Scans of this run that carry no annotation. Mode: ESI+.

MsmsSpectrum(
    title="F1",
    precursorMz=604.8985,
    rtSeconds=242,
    peaks=[(89.068, 10), (124.093, 1), (133.099, 17), (134.102, 1), (144.091, 8), (166.107, 5), (177.130, 9), (188.122, 3), (221.160, 3), (601.387, 10), (601.889, 13), (602.390, 5), (602.891, 2), (604.899, 100)]
)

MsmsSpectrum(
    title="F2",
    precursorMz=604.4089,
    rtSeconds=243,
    peaks=[(87.053, 4), (89.069, 28), (102.078, 9), (124.094, 10), (133.100, 45), (144.092, 5), (146.109, 5), (155.116, 6), (177.130, 19), (221.161, 4), (601.391, 14), (601.892, 9), (602.393, 4), (604.400, 100)]
)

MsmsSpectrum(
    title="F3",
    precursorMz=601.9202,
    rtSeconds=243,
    peaks=[(73.036, 8), (80.063, 10), (87.053, 10), (89.069, 69), (102.078, 24), (124.094, 24), (133.100, 100), (134.103, 6), (144.092, 10), (146.109, 11), (155.115, 11), (166.108, 7), (177.131, 41), (221.161, 8)]
)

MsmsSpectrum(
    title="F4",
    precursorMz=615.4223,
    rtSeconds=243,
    peaks=[(87.053, 7), (89.069, 60), (102.078, 9), (124.094, 10), (131.084, 6), (133.100, 100), (134.103, 8), (144.092, 28), (155.115, 8), (166.107, 17), (177.131, 52), (178.134, 5), (188.123, 7), (221.161, 15)]
)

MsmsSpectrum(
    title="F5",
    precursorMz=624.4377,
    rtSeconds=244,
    peaks=[(89.069, 57), (102.078, 7), (124.093, 8), (133.099, 100), (134.103, 7), (144.092, 39), (155.115, 7), (166.107, 25), (177.130, 55), (188.123, 14), (221.161, 16), (468.298, 8), (593.395, 6), (622.093, 45)]
)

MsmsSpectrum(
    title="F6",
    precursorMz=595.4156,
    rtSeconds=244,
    peaks=[(126.105, 3), (166.105, 3), (343.204, 8), (344.211, 18), (345.219, 50), (346.222, 11), (468.302, 4), (469.309, 4), (470.318, 100), (471.321, 31), (472.324, 4), (593.400, 8), (595.416, 71)]
)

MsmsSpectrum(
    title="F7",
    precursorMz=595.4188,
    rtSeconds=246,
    peaks=[(126.106, 3), (166.106, 3), (344.213, 4), (345.221, 50), (346.224, 11), (470.320, 100), (471.323, 30), (472.326, 4), (595.419, 72)]
)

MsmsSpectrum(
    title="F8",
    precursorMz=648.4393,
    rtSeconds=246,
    peaks=[(89.070, 7), (124.095, 1), (133.101, 12), (144.094, 6), (166.110, 4), (177.133, 7), (188.125, 2), (210.141, 1), (221.164, 2), (645.429, 13), (645.931, 8), (646.432, 4), (646.934, 1), (648.439, 100)]
)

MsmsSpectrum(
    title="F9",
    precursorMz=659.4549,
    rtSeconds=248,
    peaks=[(87.053, 8), (89.069, 60), (102.078, 9), (124.094, 9), (131.084, 6), (133.100, 100), (134.103, 7), (144.092, 28), (155.116, 9), (166.108, 17), (175.115, 5), (177.131, 52), (188.123, 8), (221.162, 15)]
)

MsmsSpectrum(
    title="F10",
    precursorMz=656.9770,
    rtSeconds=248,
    peaks=[(87.053, 8), (89.069, 62), (102.078, 9), (124.094, 11), (131.084, 7), (133.100, 100), (134.103, 6), (144.092, 28), (155.116, 9), (166.108, 15), (177.131, 54), (188.123, 7), (221.162, 16), (655.424, 14)]
)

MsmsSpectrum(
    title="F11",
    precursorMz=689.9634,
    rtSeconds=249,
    peaks=[(87.051, 7), (89.067, 57), (102.075, 6), (124.090, 7), (131.080, 6), (133.096, 100), (134.099, 7), (144.088, 41), (155.111, 7), (166.103, 29), (177.126, 55), (188.118, 17), (210.133, 8), (221.155, 19)]
)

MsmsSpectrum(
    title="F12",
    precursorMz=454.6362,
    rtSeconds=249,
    peaks=[(73.034, 25), (80.061, 15), (87.051, 12), (89.066, 94), (102.076, 30), (124.090, 26), (133.096, 100), (144.087, 15), (146.105, 11), (177.126, 45), (221.155, 9), (393.240, 10), (437.270, 12), (452.945, 12)]
)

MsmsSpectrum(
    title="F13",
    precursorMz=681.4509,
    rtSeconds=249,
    peaks=[(87.051, 7), (89.067, 58), (102.076, 9), (124.090, 11), (131.080, 6), (133.096, 100), (134.099, 7), (144.088, 28), (155.111, 9), (166.103, 18), (177.126, 52), (178.129, 5), (188.118, 9), (221.155, 16)]
)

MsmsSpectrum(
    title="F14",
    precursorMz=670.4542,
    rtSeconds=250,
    peaks=[(80.061, 9), (87.051, 11), (89.066, 60), (102.076, 23), (124.090, 25), (131.080, 6), (133.096, 100), (134.099, 7), (144.088, 6), (146.105, 11), (155.111, 16), (177.126, 42), (221.156, 8), (667.419, 7)]
)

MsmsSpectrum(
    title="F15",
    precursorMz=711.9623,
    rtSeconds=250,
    peaks=[(87.049, 7), (89.064, 55), (102.073, 6), (124.087, 7), (131.077, 6), (133.093, 100), (134.096, 7), (144.085, 40), (155.108, 7), (166.099, 29), (177.122, 55), (188.114, 18), (210.128, 9), (221.150, 19)]
)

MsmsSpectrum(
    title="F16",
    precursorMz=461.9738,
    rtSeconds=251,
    peaks=[(58.047, 5), (73.033, 36), (80.059, 22), (87.049, 15), (89.065, 96), (102.073, 33), (111.079, 6), (124.088, 26), (133.093, 100), (134.097, 7), (146.102, 7), (155.107, 5), (177.122, 33), (221.150, 5)]
)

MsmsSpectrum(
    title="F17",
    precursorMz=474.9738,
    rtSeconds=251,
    peaks=[(73.033, 14), (89.064, 86), (102.073, 20), (124.088, 15), (133.093, 100), (139.060, 15), (144.085, 24), (152.068, 16), (161.073, 11), (166.099, 12), (174.082, 20), (177.122, 51), (196.097, 16), (221.150, 14)]
)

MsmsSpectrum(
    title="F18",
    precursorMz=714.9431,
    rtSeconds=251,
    peaks=[(89.065, 10), (133.093, 17), (134.097, 1), (144.085, 9), (166.099, 7), (177.122, 10), (188.114, 4), (210.128, 2), (221.151, 3), (711.433, 13), (711.935, 14), (712.436, 7), (712.939, 2), (714.944, 100)]
)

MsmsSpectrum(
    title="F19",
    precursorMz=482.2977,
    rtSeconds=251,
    peaks=[(73.033, 14), (89.065, 77), (102.073, 22), (124.088, 21), (133.093, 100), (144.085, 23), (166.099, 12), (174.082, 12), (177.122, 50), (196.097, 11), (221.150, 13), (233.083, 10), (251.094, 16), (277.111, 15)]
)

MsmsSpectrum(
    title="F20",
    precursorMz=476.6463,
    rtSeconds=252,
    peaks=[(73.032, 35), (80.059, 19), (87.048, 15), (89.064, 98), (102.072, 31), (124.087, 25), (133.092, 100), (134.096, 7), (144.083, 6), (146.101, 8), (155.107, 7), (174.081, 7), (177.121, 34), (221.149, 6)]
)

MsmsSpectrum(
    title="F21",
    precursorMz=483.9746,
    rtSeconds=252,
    peaks=[(73.032, 19), (80.059, 13), (87.048, 12), (89.064, 91), (102.072, 29), (124.087, 27), (133.092, 100), (144.084, 17), (146.101, 13), (177.121, 49), (221.149, 11), (437.256, 10), (481.949, 26), (482.285, 21)]
)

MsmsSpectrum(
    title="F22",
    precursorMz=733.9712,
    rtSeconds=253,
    peaks=[(87.048, 7), (89.064, 52), (102.072, 7), (124.087, 8), (133.092, 100), (134.095, 7), (144.084, 38), (155.106, 8), (166.098, 29), (177.120, 55), (188.112, 17), (210.126, 9), (221.149, 18), (232.141, 6)]
)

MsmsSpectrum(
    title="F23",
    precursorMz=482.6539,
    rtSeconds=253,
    peaks=[(73.032, 21), (80.058, 15), (87.048, 12), (89.064, 92), (102.073, 27), (124.087, 28), (133.092, 100), (144.083, 17), (146.101, 13), (177.120, 46), (221.149, 8), (349.200, 8), (393.228, 10), (437.257, 11)]
)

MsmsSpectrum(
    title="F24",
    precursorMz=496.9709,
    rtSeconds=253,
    peaks=[(73.032, 14), (80.058, 10), (87.048, 10), (89.064, 75), (102.072, 21), (124.086, 22), (133.092, 100), (144.084, 23), (146.101, 11), (166.098, 11), (177.120, 51), (221.149, 15), (251.092, 12), (277.109, 12)]
)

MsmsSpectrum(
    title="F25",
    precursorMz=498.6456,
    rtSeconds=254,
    peaks=[(73.031, 18), (80.058, 13), (87.047, 12), (89.063, 84), (102.072, 26), (124.085, 27), (133.091, 100), (144.082, 18), (146.100, 11), (177.119, 48), (221.146, 11), (437.252, 9), (481.279, 9), (496.955, 26)]
)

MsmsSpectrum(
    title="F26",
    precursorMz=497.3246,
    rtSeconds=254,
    peaks=[(73.032, 18), (80.058, 13), (87.047, 11), (89.063, 84), (102.071, 27), (124.085, 27), (133.091, 100), (144.082, 17), (146.100, 13), (177.119, 48), (221.147, 10), (393.224, 10), (437.252, 11), (481.280, 10)]
)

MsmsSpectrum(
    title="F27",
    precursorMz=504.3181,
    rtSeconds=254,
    peaks=[(73.032, 14), (80.058, 9), (87.047, 10), (89.063, 77), (102.071, 18), (124.085, 17), (133.091, 100), (137.068, 8), (144.082, 25), (166.096, 14), (174.079, 14), (177.119, 51), (196.093, 11), (221.146, 14)]
)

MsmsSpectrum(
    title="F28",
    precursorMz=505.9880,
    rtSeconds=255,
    peaks=[(73.031, 27), (80.057, 19), (87.046, 15), (89.062, 90), (102.070, 36), (111.076, 5), (124.084, 29), (133.089, 100), (134.093, 7), (144.080, 6), (146.098, 10), (155.104, 7), (177.117, 34), (221.145, 5)]
)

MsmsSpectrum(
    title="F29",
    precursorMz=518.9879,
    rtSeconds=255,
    peaks=[(73.031, 12), (87.046, 10), (89.062, 71), (102.070, 19), (124.084, 18), (133.089, 100), (137.067, 9), (144.081, 27), (166.094, 17), (174.077, 12), (177.117, 50), (188.108, 9), (196.091, 9), (221.144, 14)]
)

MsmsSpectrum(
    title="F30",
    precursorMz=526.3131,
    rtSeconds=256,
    peaks=[(73.031, 10), (87.047, 9), (89.062, 68), (102.070, 18), (124.084, 20), (133.089, 100), (144.081, 29), (146.097, 11), (166.095, 16), (174.077, 10), (177.117, 53), (221.144, 15), (251.087, 9), (277.103, 10)]
)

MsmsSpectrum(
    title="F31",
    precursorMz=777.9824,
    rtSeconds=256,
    peaks=[(87.046, 8), (89.062, 51), (102.070, 9), (124.084, 9), (131.073, 7), (133.089, 100), (134.093, 7), (144.081, 29), (155.104, 10), (166.095, 23), (177.117, 56), (188.108, 14), (210.122, 8), (221.144, 17)]
)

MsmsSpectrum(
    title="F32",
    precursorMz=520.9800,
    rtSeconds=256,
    peaks=[(73.031, 20), (80.057, 15), (87.046, 13), (89.062, 80), (102.070, 27), (124.084, 25), (133.089, 100), (144.081, 12), (146.098, 10), (155.103, 8), (166.094, 7), (174.077, 7), (177.117, 41), (221.144, 9)]
)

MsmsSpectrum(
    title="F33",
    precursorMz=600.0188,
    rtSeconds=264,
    peaks=[(73.027, 10), (80.052, 10), (87.042, 11), (89.057, 72), (102.065, 25), (124.077, 29), (133.082, 100), (134.086, 7), (144.073, 22), (146.090, 16), (155.095, 10), (166.085, 11), (177.107, 52), (221.132, 13)]
)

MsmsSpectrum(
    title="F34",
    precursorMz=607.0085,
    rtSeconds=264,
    peaks=[(73.027, 13), (80.053, 14), (87.042, 12), (89.057, 65), (102.065, 32), (124.077, 32), (133.082, 100), (134.085, 6), (144.073, 8), (146.090, 14), (155.095, 12), (177.107, 38), (180.097, 9), (221.132, 7)]
)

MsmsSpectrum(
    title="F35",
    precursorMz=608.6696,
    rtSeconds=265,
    peaks=[(73.025, 15), (80.050, 16), (87.039, 13), (89.055, 72), (102.062, 34), (124.074, 34), (133.078, 100), (134.082, 6), (146.086, 14), (155.091, 13), (177.102, 36), (180.092, 11), (221.126, 7), (303.154, 6)]
)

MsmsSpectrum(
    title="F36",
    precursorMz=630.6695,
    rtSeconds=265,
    peaks=[(80.050, 8), (87.039, 9), (89.055, 61), (102.062, 21), (124.074, 25), (133.078, 100), (144.069, 26), (146.086, 15), (155.091, 9), (166.081, 16), (177.102, 51), (221.126, 14), (628.646, 32), (628.981, 31)]
)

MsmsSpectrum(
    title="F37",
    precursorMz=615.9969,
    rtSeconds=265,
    peaks=[(73.025, 9), (80.050, 9), (87.039, 11), (89.055, 68), (102.062, 26), (124.074, 28), (133.078, 100), (144.069, 21), (146.086, 16), (166.081, 12), (177.102, 48), (221.126, 12), (613.972, 9), (614.305, 10)]
)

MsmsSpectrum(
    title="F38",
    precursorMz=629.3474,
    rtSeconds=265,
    peaks=[(73.025, 8), (80.050, 9), (87.039, 10), (89.055, 62), (102.062, 21), (124.074, 26), (133.078, 100), (134.082, 7), (144.069, 23), (146.086, 15), (155.091, 9), (166.081, 13), (177.102, 49), (221.126, 14)]
)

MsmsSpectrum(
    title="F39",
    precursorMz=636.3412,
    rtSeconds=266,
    peaks=[(73.025, 11), (80.050, 10), (87.039, 11), (89.055, 58), (102.062, 26), (124.074, 29), (133.078, 100), (134.082, 6), (144.069, 13), (146.086, 14), (155.091, 12), (166.081, 9), (177.102, 42), (221.126, 10)]
)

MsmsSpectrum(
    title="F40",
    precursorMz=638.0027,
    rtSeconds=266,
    peaks=[(73.023, 12), (80.048, 13), (87.037, 13), (89.053, 66), (102.059, 29), (124.071, 33), (131.059, 6), (133.075, 100), (134.078, 6), (144.066, 7), (146.082, 15), (155.087, 13), (177.098, 40), (221.120, 8)]
)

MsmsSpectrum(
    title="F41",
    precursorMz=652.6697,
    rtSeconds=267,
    peaks=[(73.023, 8), (80.048, 9), (87.037, 9), (89.053, 55), (102.060, 23), (124.071, 27), (133.075, 100), (144.066, 15), (146.082, 14), (155.087, 13), (166.077, 10), (177.098, 46), (188.089, 6), (221.121, 11)]
)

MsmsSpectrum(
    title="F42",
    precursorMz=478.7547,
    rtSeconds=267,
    peaks=[(58.039, 7), (73.023, 45), (80.048, 23), (87.037, 18), (89.053, 100), (102.060, 37), (124.071, 30), (131.058, 6), (133.075, 90), (134.079, 6), (146.082, 8), (155.087, 5), (174.059, 7), (177.098, 31)]
)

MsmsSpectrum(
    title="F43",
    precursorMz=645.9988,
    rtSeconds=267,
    peaks=[(80.048, 9), (87.037, 11), (89.053, 66), (102.059, 22), (124.071, 26), (133.075, 100), (144.065, 21), (146.082, 16), (155.087, 11), (166.077, 12), (177.098, 48), (221.120, 12), (643.307, 10), (643.640, 11)]
)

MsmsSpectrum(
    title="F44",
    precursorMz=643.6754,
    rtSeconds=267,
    peaks=[(73.023, 8), (80.048, 10), (87.037, 10), (89.052, 62), (102.060, 25), (124.071, 29), (133.075, 100), (134.078, 8), (144.065, 20), (146.082, 16), (155.087, 9), (166.077, 14), (177.098, 49), (221.120, 14)]
)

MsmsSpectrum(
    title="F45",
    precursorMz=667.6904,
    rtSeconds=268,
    peaks=[(73.023, 11), (80.049, 11), (87.038, 13), (89.053, 62), (102.060, 27), (124.072, 29), (133.076, 100), (134.080, 7), (144.067, 12), (146.084, 15), (155.089, 13), (166.079, 8), (177.100, 44), (221.123, 10)]
)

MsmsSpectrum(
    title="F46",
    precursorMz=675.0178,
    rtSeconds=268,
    peaks=[(87.038, 9), (89.053, 59), (102.060, 20), (124.072, 26), (133.076, 100), (144.067, 23), (146.083, 15), (155.088, 11), (166.078, 16), (177.100, 53), (221.123, 15), (672.659, 27), (672.994, 27), (673.329, 16)]
)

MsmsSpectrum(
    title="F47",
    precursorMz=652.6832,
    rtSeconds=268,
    peaks=[(73.023, 12), (80.049, 16), (87.038, 14), (89.053, 65), (102.060, 34), (111.065, 5), (124.072, 33), (131.060, 6), (133.076, 100), (134.079, 6), (146.084, 17), (155.088, 15), (177.100, 38), (221.124, 7)]
)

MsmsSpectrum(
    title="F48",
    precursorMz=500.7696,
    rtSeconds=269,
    peaks=[(73.023, 37), (80.049, 22), (87.038, 18), (89.053, 99), (102.060, 42), (111.065, 6), (124.072, 34), (131.060, 6), (133.076, 100), (134.079, 6), (146.084, 12), (177.099, 34), (196.073, 5), (221.122, 5)]
)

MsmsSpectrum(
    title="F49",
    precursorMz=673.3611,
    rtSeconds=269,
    peaks=[(73.023, 8), (80.049, 8), (87.038, 10), (89.053, 64), (102.060, 22), (124.072, 24), (133.076, 100), (144.067, 22), (146.083, 17), (155.088, 10), (166.078, 15), (177.100, 54), (188.090, 8), (221.123, 14)]
)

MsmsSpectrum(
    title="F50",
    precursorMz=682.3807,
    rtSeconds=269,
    peaks=[(73.025, 11), (80.051, 12), (87.040, 13), (89.055, 65), (102.062, 29), (124.075, 31), (131.063, 6), (133.079, 100), (134.082, 7), (144.070, 7), (146.087, 15), (155.091, 13), (177.103, 41), (221.127, 8)]
)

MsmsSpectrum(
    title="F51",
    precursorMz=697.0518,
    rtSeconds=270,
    peaks=[(73.025, 8), (80.051, 9), (87.040, 11), (89.055, 54), (102.062, 24), (124.074, 28), (133.079, 100), (134.083, 6), (144.070, 13), (146.086, 15), (155.092, 14), (166.082, 9), (177.103, 45), (221.128, 11)]
)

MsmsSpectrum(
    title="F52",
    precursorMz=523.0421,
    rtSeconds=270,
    peaks=[(73.025, 32), (80.051, 19), (87.040, 17), (89.055, 84), (102.063, 37), (124.074, 33), (131.062, 5), (133.079, 100), (134.082, 6), (137.056, 5), (146.086, 12), (155.092, 7), (177.103, 34), (221.127, 6)]
)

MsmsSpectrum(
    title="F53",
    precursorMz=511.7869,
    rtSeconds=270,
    peaks=[(58.040, 7), (73.025, 39), (80.051, 24), (87.040, 17), (89.055, 100), (90.058, 6), (102.062, 42), (111.067, 7), (124.074, 34), (133.079, 98), (134.082, 6), (146.087, 11), (155.091, 9), (177.103, 33)]
)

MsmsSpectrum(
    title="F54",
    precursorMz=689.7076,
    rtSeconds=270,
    peaks=[(73.025, 8), (80.051, 8), (87.040, 10), (89.055, 59), (102.062, 21), (124.074, 25), (133.079, 100), (144.070, 21), (146.087, 16), (155.091, 11), (166.082, 15), (177.103, 48), (221.126, 11), (687.349, 11)]
)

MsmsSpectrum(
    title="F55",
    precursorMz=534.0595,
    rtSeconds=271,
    peaks=[(58.041, 5), (73.026, 32), (80.052, 21), (87.041, 18), (89.057, 90), (102.064, 39), (124.077, 34), (131.065, 5), (133.081, 100), (134.085, 6), (146.089, 13), (155.095, 8), (177.106, 36), (221.131, 6)]
)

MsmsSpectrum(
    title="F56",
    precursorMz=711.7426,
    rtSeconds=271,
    peaks=[(73.026, 9), (80.052, 11), (87.041, 12), (89.057, 58), (102.064, 28), (124.077, 31), (131.065, 6), (133.081, 100), (134.085, 6), (144.072, 7), (146.089, 17), (155.094, 14), (177.106, 45), (221.131, 10)]
)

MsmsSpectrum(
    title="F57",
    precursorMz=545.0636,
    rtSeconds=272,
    peaks=[(73.026, 26), (80.052, 18), (87.041, 15), (89.057, 79), (102.064, 35), (124.077, 34), (131.065, 6), (133.081, 100), (134.085, 6), (146.089, 15), (155.094, 9), (177.106, 37), (221.131, 7), (300.173, 8)]
)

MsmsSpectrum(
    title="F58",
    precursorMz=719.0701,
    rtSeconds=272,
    peaks=[(87.041, 11), (89.057, 56), (102.064, 21), (124.077, 26), (133.081, 100), (144.072, 22), (146.089, 18), (155.094, 10), (166.085, 14), (177.107, 51), (188.098, 8), (221.131, 14), (716.712, 10), (717.044, 11)]
)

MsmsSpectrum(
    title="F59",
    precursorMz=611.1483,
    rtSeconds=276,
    peaks=[(73.032, 20), (80.058, 17), (87.048, 16), (89.063, 69), (102.072, 37), (124.086, 38), (131.075, 5), (133.091, 100), (134.095, 6), (146.100, 17), (155.106, 12), (177.120, 38), (180.109, 11), (221.147, 7)]
)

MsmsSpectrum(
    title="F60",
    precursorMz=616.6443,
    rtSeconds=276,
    peaks=[(73.032, 17), (80.058, 14), (87.048, 13), (89.063, 71), (102.072, 35), (124.086, 36), (133.091, 100), (144.083, 14), (146.100, 19), (155.106, 9), (166.097, 8), (177.120, 41), (180.109, 28), (221.148, 10)]
)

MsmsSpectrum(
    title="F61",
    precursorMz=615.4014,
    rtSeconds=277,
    peaks=[(73.032, 16), (80.058, 15), (87.048, 14), (89.063, 70), (102.072, 37), (124.086, 35), (133.091, 100), (144.083, 12), (146.100, 19), (155.106, 10), (177.120, 43), (180.109, 58), (181.113, 7), (221.148, 8)]
)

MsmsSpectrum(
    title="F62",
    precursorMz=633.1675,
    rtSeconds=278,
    peaks=[(73.032, 18), (80.059, 21), (87.048, 17), (89.064, 69), (102.073, 41), (111.079, 5), (124.087, 43), (131.076, 6), (133.092, 100), (134.096, 7), (146.101, 17), (155.107, 12), (177.121, 36), (221.149, 6)]
)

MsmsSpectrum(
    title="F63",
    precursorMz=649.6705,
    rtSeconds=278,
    peaks=[(73.032, 19), (80.058, 18), (87.048, 16), (89.064, 76), (102.073, 35), (124.087, 37), (131.076, 8), (133.092, 100), (144.085, 9), (146.102, 18), (155.107, 8), (168.115, 6), (177.121, 37), (221.149, 7)]
)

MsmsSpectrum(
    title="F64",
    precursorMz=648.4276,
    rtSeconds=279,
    peaks=[(73.032, 17), (80.059, 16), (87.048, 17), (89.064, 76), (102.073, 33), (124.087, 31), (133.092, 100), (144.084, 12), (146.101, 15), (155.107, 9), (166.098, 6), (168.115, 6), (177.121, 41), (221.150, 9)]
)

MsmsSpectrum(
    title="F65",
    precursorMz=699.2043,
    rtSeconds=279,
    peaks=[(73.032, 14), (80.058, 14), (87.047, 15), (89.063, 64), (102.072, 35), (117.095, 6), (124.086, 39), (131.075, 6), (133.091, 100), (134.095, 7), (146.100, 20), (155.106, 15), (177.119, 40), (221.147, 8)]
)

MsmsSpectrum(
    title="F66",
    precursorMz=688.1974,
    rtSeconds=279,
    peaks=[(73.032, 15), (80.058, 16), (87.048, 15), (89.063, 65), (102.072, 34), (124.086, 38), (131.075, 6), (133.091, 100), (134.095, 7), (146.100, 21), (155.106, 14), (168.114, 5), (177.119, 39), (221.148, 7)]
)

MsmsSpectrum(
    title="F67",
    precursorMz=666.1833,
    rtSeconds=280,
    peaks=[(73.031, 18), (80.058, 16), (87.047, 16), (89.063, 76), (102.072, 43), (111.077, 5), (124.086, 41), (131.075, 6), (133.091, 100), (134.093, 7), (146.100, 20), (155.106, 13), (177.119, 33), (221.147, 9)]
)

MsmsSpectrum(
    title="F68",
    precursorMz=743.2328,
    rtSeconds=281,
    peaks=[(73.032, 12), (80.058, 12), (87.048, 15), (89.063, 59), (102.072, 31), (117.096, 6), (124.086, 38), (131.075, 7), (133.091, 100), (146.100, 21), (155.106, 15), (168.114, 7), (177.119, 43), (221.147, 9)]
)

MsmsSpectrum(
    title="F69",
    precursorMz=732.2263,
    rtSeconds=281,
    peaks=[(73.032, 13), (80.058, 14), (87.047, 15), (89.063, 59), (102.072, 34), (117.096, 6), (124.086, 39), (133.091, 100), (134.094, 6), (146.100, 20), (155.106, 14), (168.114, 6), (177.120, 43), (221.147, 9)]
)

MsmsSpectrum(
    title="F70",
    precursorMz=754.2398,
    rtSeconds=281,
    peaks=[(73.032, 11), (80.058, 12), (87.048, 14), (89.063, 56), (102.072, 31), (117.095, 6), (124.086, 39), (131.075, 6), (133.091, 100), (146.100, 22), (155.106, 15), (168.114, 7), (177.119, 44), (221.148, 9)]
)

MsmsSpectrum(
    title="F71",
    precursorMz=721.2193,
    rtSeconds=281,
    peaks=[(73.032, 15), (80.058, 14), (87.048, 14), (89.063, 62), (102.072, 34), (117.095, 7), (124.086, 42), (131.075, 7), (133.091, 100), (146.100, 22), (155.105, 13), (168.115, 6), (177.120, 40), (221.148, 8)]
)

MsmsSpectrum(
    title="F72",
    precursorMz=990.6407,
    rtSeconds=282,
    peaks=[(87.048, 13), (89.063, 48), (102.072, 17), (117.096, 8), (124.086, 27), (131.076, 9), (133.091, 100), (146.100, 20), (155.106, 15), (168.115, 8), (175.103, 9), (177.120, 49), (199.134, 7), (221.147, 15)]
)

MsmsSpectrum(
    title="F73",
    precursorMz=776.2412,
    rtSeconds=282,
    peaks=[(73.030, 11), (80.057, 12), (87.046, 14), (89.062, 58), (102.070, 31), (117.094, 7), (124.084, 39), (131.073, 7), (133.089, 100), (146.098, 22), (155.103, 16), (168.111, 7), (177.117, 44), (221.144, 10)]
)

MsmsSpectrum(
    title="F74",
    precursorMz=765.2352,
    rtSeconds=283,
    peaks=[(73.030, 10), (80.057, 12), (87.046, 14), (89.062, 59), (102.070, 33), (124.084, 39), (131.073, 7), (133.089, 100), (134.092, 7), (146.098, 23), (155.103, 15), (168.111, 7), (177.117, 43), (221.144, 9)]
)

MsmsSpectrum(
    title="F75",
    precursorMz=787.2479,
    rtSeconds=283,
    peaks=[(73.031, 9), (80.057, 11), (87.046, 14), (89.062, 52), (102.070, 30), (124.084, 38), (131.073, 7), (133.089, 100), (134.092, 7), (146.098, 23), (155.103, 16), (168.111, 8), (177.117, 45), (221.144, 11)]
)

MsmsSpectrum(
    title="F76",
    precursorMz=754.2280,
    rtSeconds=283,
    peaks=[(73.031, 12), (80.057, 12), (87.046, 15), (89.062, 60), (102.070, 35), (124.084, 39), (131.073, 7), (133.089, 100), (134.093, 9), (146.097, 23), (155.103, 14), (168.112, 7), (177.117, 39), (221.144, 9)]
)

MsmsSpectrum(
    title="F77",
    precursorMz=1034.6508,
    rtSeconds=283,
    peaks=[(87.046, 13), (89.062, 47), (102.070, 15), (117.094, 8), (124.084, 24), (131.073, 9), (133.089, 100), (146.098, 19), (155.103, 14), (168.111, 8), (175.100, 9), (177.116, 48), (199.131, 7), (221.144, 14)]
)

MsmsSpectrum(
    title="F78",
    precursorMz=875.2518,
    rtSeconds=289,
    peaks=[(73.026, 8), (80.052, 9), (87.041, 14), (89.057, 54), (102.064, 26), (117.087, 8), (124.077, 35), (131.066, 8), (133.081, 100), (146.089, 24), (155.094, 15), (168.101, 9), (177.106, 49), (221.131, 13)]
)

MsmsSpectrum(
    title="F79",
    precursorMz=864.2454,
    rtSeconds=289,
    peaks=[(73.026, 7), (80.052, 10), (87.041, 15), (89.056, 52), (102.064, 28), (117.087, 8), (124.076, 40), (131.065, 8), (133.081, 100), (146.089, 23), (155.094, 16), (168.101, 10), (177.106, 47), (221.131, 12)]
)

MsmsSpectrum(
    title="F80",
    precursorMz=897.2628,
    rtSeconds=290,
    peaks=[(87.041, 12), (89.057, 46), (102.064, 22), (117.087, 8), (124.076, 31), (131.065, 8), (133.081, 100), (134.085, 7), (146.089, 24), (155.094, 15), (168.101, 10), (175.089, 7), (177.106, 52), (221.131, 14)]
)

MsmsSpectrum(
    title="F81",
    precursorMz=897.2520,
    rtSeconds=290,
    peaks=[(80.051, 8), (87.040, 13), (89.055, 51), (102.063, 24), (117.085, 8), (124.075, 33), (131.064, 8), (133.079, 100), (146.087, 24), (155.092, 14), (168.099, 9), (175.087, 8), (177.104, 49), (221.128, 13)]
)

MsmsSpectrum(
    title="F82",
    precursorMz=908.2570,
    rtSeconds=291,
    peaks=[(87.040, 13), (89.055, 45), (102.063, 22), (117.085, 7), (124.075, 32), (131.064, 8), (133.079, 100), (146.087, 24), (155.092, 15), (168.099, 10), (175.087, 8), (177.104, 52), (199.116, 7), (221.128, 14)]
)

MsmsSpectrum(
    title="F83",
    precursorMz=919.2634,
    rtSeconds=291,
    peaks=[(80.051, 7), (87.040, 12), (89.055, 45), (102.063, 22), (117.085, 8), (124.075, 30), (131.064, 8), (133.079, 100), (146.087, 23), (155.092, 14), (168.099, 10), (175.087, 9), (177.104, 51), (221.128, 14)]
)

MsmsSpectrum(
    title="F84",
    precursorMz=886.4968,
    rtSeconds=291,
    peaks=[(73.025, 8), (80.051, 7), (87.040, 15), (89.055, 57), (102.063, 26), (117.085, 9), (124.075, 36), (131.064, 8), (133.080, 100), (146.087, 25), (155.092, 15), (168.099, 9), (177.104, 47), (221.128, 13)]
)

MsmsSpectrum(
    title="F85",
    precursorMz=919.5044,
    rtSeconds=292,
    peaks=[(80.050, 8), (87.039, 14), (89.054, 51), (102.062, 24), (117.084, 9), (124.073, 31), (131.062, 8), (133.078, 100), (146.085, 23), (155.090, 14), (168.097, 10), (175.086, 7), (177.102, 48), (221.125, 14)]
)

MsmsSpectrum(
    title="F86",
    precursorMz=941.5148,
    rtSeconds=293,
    peaks=[(87.039, 13), (89.054, 46), (102.061, 20), (117.084, 8), (124.073, 29), (131.062, 8), (133.078, 100), (134.081, 6), (146.085, 22), (155.090, 14), (168.097, 10), (175.085, 9), (177.102, 53), (221.125, 15)]
)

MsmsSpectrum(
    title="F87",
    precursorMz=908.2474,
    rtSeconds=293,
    peaks=[(80.050, 9), (87.039, 15), (89.054, 53), (102.062, 26), (117.084, 10), (124.073, 37), (131.062, 9), (133.078, 100), (146.085, 29), (155.090, 16), (168.097, 11), (175.085, 8), (177.102, 52), (221.125, 12)]
)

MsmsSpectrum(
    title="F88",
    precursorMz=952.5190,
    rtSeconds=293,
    peaks=[(87.039, 13), (89.054, 45), (102.061, 19), (117.084, 8), (124.073, 29), (131.062, 9), (133.078, 100), (146.085, 24), (155.090, 14), (168.097, 11), (175.085, 9), (177.102, 53), (199.114, 7), (221.125, 16)]
)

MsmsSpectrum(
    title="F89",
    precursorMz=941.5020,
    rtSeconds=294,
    peaks=[(80.049, 8), (87.037, 14), (89.053, 52), (102.060, 22), (117.082, 8), (124.071, 31), (131.060, 8), (133.076, 100), (146.083, 23), (155.088, 14), (168.094, 10), (175.083, 8), (177.099, 48), (221.122, 14)]
)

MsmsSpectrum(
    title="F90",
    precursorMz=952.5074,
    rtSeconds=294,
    peaks=[(87.038, 13), (89.053, 46), (102.060, 20), (117.082, 8), (124.072, 29), (131.060, 8), (133.076, 100), (146.083, 23), (155.088, 13), (168.094, 10), (175.083, 8), (177.099, 54), (199.111, 6), (221.122, 15)]
)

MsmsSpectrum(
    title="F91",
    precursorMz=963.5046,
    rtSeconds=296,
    peaks=[(80.048, 6), (87.037, 13), (89.052, 47), (102.059, 20), (117.081, 9), (124.070, 29), (131.059, 9), (133.075, 100), (146.082, 24), (155.087, 14), (168.093, 11), (175.082, 8), (177.098, 50), (221.121, 14)]
)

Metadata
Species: Homo sapiens
MS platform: impact
Sample: material: Urine; method: C18 RP-UHPLC, positive mode, Bruker Maxis Impact
Data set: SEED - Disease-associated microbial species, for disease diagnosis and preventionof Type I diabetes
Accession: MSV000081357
